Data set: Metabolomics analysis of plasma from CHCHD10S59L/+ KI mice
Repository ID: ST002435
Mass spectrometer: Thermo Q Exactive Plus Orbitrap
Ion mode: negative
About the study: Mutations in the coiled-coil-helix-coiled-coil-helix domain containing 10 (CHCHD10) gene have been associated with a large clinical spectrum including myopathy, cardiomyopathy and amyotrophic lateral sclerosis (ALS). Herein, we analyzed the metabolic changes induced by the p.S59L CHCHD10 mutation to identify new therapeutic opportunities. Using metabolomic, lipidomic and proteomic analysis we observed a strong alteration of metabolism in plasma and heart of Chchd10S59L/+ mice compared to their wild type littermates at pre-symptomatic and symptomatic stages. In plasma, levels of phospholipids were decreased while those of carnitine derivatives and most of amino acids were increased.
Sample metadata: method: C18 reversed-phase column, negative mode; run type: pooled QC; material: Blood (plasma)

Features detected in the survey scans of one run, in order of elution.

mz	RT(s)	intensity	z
231.854	130	1.6e5	-
61.987	131	2.6e5	-
122.893	132	3.6e5	-
99.924	132	4.2e5	-
96.949	133	2.4e5	-
99.924	133	4.4e5	-
251.864	133	2.1e5	-
253.861	133	1.8e5	-
99.924	136	4.3e5	-
118.926	138	3.5e5	-
358.811	138	2.7e5	-
99.924	139	4.8e5	-
227.905	139	4.1e5	-
253.919	139	3.8e5	-
229.902	139	2.3e5	-
247.963	141	3.3e5	-
222.989	141	1.6e5	-
97.958	141	5.4e5	-
96.934	141	1.6e5	-
96.949	143	2.6e5	-
61.987	143	3.0e5	-
96.984	143	1.6e5	-
99.924	144	4.3e5	-
164.947	144	2.8e5	-
239.887	145	2.1e5	-
114.933	145	5.8e5	-
98.963	146	5.7e5	-
237.888	146	2.0e5	-
247.839	147	5.9e5	-
213.887	147	6.6e5	-
61.987	147	2.9e5	-
216.909	147	2.2e5	-
291.865	147	2.5e5	-
169.882	147	1.8e5	-
99.924	148	4.8e5	-
205.071	148	1.7e5	-
196.885	148	3.7e5	-
226.918	148	2.3e5	-
180.912	148	2.8e5	-
183.876	149	3.5e5	-
164.947	149	3.0e5	-
204.892	150	2.8e5	-
145.050	150	3.8e5	-
159.029	151	2.4e5	-
202.108	152	3.7e5	1
390.108	152	3.3e5	1
130.086	152	8.1e5	-
293.144	153	1.6e5	1
114.933	154	5.3e5	-
118.926	154	3.6e5	-
162.838	154	2.1e5	-
260.024	155	2.2e5	-
309.870	155	1.6e5	-
227.067	155	5.7e5	1
99.924	155	4.7e5	-
273.073	155	3.1e5	-
96.934	155	1.6e5	-
239.903	158	4.7e5	-
118.926	160	2.7e5	-
164.947	161	2.5e5	-
173.045	163	1.7e5	-
115.039	164	2.3e5	-
99.924	165	4.4e5	-
114.933	168	5.2e5	-
96.949	168	1.8e5	-
164.947	169	2.0e5	-
129.018	170	3.6e5	-
101.023	170	3.6e5	-
147.065	171	2.7e5	-
173.008	171	6.6e5	1
118.926	172	2.8e5	-
61.987	172	2.3e5	-
118.926	174	3.2e5	-
99.924	174	4.7e5	-
98.963	175	2.5e5	-
188.002	175	2.4e5	-
275.958	177	2.2e5	-
99.924	177	4.8e5	-
61.987	178	2.5e5	-
98.963	179	2.4e5	-
61.987	180	2.6e5	-
118.926	180	2.7e5	-
205.071	182	1.7e5	-
118.926	182	2.6e5	-
118.926	184	2.9e5	-
267.074	184	2.7e5	1
99.924	184	4.5e5	-
118.926	187	2.9e5	-
118.926	190	2.6e5	-
118.926	191	2.5e5	-
61.987	192	2.4e5	-
352.854	194	5.0e5	-
90.932	196	2.0e5	-
118.926	197	2.6e5	-
118.926	199	2.5e5	-
118.926	201	2.6e5	-
122.893	201	4.1e5	-
113.925	203	2.4e5	-
123.901	203	1.9e5	-
99.925	203	5.2e5	-
324.914	203	2.9e5	1
147.044	203	2.7e5	-
294.030	203	2.5e5	-
297.939	203	2.3e5	1
428.068	203	2.2e5	-
474.074	203	1.8e5	1
248.033	203	1.7e5	-
308.995	203	8.5e5	-
232.059	203	4.7e5	1
355.000	203	2.1e5	1
288.937	203	2.0e5	-
318.010	204	1.9e5	-
370.128	206	2.6e5	-
118.926	206	2.4e5	-
147.065	206	2.5e5	-
118.926	209	2.4e5	-
146.938	214	2.2e5	-
163.941	214	2.4e5	-
118.926	216	2.7e5	-
61.987	221	2.5e5	-
118.926	224	2.6e5	-
99.924	225	4.2e5	-
118.926	226	2.7e5	-
145.050	226	2.6e5	-
99.925	227	4.6e5	-
245.114	229	3.4e5	-
118.926	230	2.4e5	-
179.936	231	2.5e5	-
118.926	232	2.3e5	-
113.023	233	3.0e5	1
113.925	233	1.6e5	-
118.926	233	2.5e5	-
117.055	235	2.8e5	-
118.926	235	2.3e5	-
170.941	236	1.8e5	-
117.055	237	3.8e5	1
118.926	240	2.4e5	-
113.925	241	1.6e5	-
198.936	246	8.8e5	-
118.926	246	2.4e5	-
118.926	248	2.4e5	-
285.910	251	2.2e5	-
205.936	252	2.1e5	-
113.925	255	1.6e5	-
118.926	256	2.2e5	-
236.930	256	1.8e5	-
118.926	256	2.4e5	-
235.072	258	1.8e5	1
118.926	259	2.3e5	-
118.926	260	2.5e5	-
118.926	263	2.5e5	-
308.099	264	2.1e5	-
118.926	265	2.4e5	-
118.926	267	2.4e5	-
157.862	268	3.8e5	-
118.926	269	2.6e5	-
212.054	269	1.8e5	1
288.990	269	1.5e5	-
61.987	270	2.7e5	-
118.926	272	2.4e5	-
387.115	272	2.3e5	-
90.026	274	1.9e5	-
118.926	275	2.5e5	-
233.931	276	3.0e5	-
118.926	276	2.6e5	-
118.926	280	2.4e5	-
113.925	282	2.2e5	-
118.926	285	2.6e5	-
117.055	286	4.7e5	1
215.868	287	7.5e5	-
118.926	288	2.4e5	-
118.926	290	2.4e5	-
61.987	290	2.7e5	-
113.925	292	2.4e5	-
117.055	292	6.4e5	1
261.979	293	1.9e5	-
159.065	293	2.6e5	1
235.082	294	4.2e5	-
117.018	295	2.6e5	-
90.932	295	2.1e5	-
309.110	295	4.7e5	1
118.926	296	2.6e5	-
117.018	297	2.8e5	-
111.019	298	1.6e5	-
217.865	298	4.8e5	-
118.926	301	2.3e5	-
164.071	301	5.2e5	1
236.093	301	3.1e5	1
113.925	302	2.6e5	-
113.925	303	2.5e5	-
118.926	304	2.5e5	-
118.926	305	2.5e5	-
118.926	307	2.6e5	-
340.104	307	1.6e5	-
313.057	307	2.2e5	1
277.060	309	2.9e5	1
287.089	309	1.0e6	1
118.926	309	2.7e5	-
132.867	309	2.4e5	-
365.948	309	2.1e5	1
